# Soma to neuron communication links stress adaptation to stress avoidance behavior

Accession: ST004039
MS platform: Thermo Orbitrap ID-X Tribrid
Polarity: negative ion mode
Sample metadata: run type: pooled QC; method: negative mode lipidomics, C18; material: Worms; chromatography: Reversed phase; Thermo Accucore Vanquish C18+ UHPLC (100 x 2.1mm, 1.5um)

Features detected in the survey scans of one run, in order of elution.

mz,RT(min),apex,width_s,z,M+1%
551.3070,1.16,8.7e4,12,-,-
463.2549,1.16,7.8e4,21,-,-
545.2606,1.16,7.6e4,20,-,-
401.2904,1.16,7.6e4,29,-,-
547.2758,1.16,7.5e4,17,-,-
561.2912,1.16,7.2e4,23,-,-
427.2698,1.16,6.6e4,26,-,-
314.2418,1.16,6.1e4,14,-,-
371.0654,1.16,5.9e4,20,-,-
441.2491,1.16,4.9e4,145,-,-
373.1863,1.19,3.9e5,17,-,-
335.2226,1.19,3.2e5,15,-,-
492.2727,1.19,3.0e5,11,1,27
459.2234,1.19,2.9e5,11,-,-
427.2336,1.19,2.8e5,8,-,-
275.1498,1.19,2.4e5,24,-,-
535.2328,1.19,2.4e5,15,-,-
660.3154,1.19,2.0e5,6,-,-
347.2071,1.19,1.9e5,15,-,-
333.1920,1.19,1.8e5,18,-,-
472.2466,1.19,1.7e5,6,-,-
295.1912,1.19,1.6e5,18,-,-
433.2440,1.19,1.6e5,18,-,-
389.2178,1.19,1.6e5,17,-,-
510.2834,1.19,1.6e5,9,-,-
385.2227,1.19,1.5e5,15,-,-
277.1807,1.19,1.4e5,17,-,-
493.2652,1.19,1.4e5,15,-,-
311.1863,1.19,1.3e5,24,-,-
461.2755,1.19,1.3e5,12,-,-
539.2706,1.19,1.3e5,20,-,-
439.1099,1.19,1.2e5,9,-,-
383.2799,1.19,1.2e5,20,-,-
456.2023,1.19,1.2e5,14,-,-
429.1912,1.19,1.2e5,17,-,-
291.1963,1.19,1.2e5,9,-,-
395.2433,1.19,1.1e5,20,-,-
509.2601,1.19,1.1e5,15,-,-
275.1650,1.19,1.1e5,15,-,-
441.3218,1.19,1.1e5,21,-,-
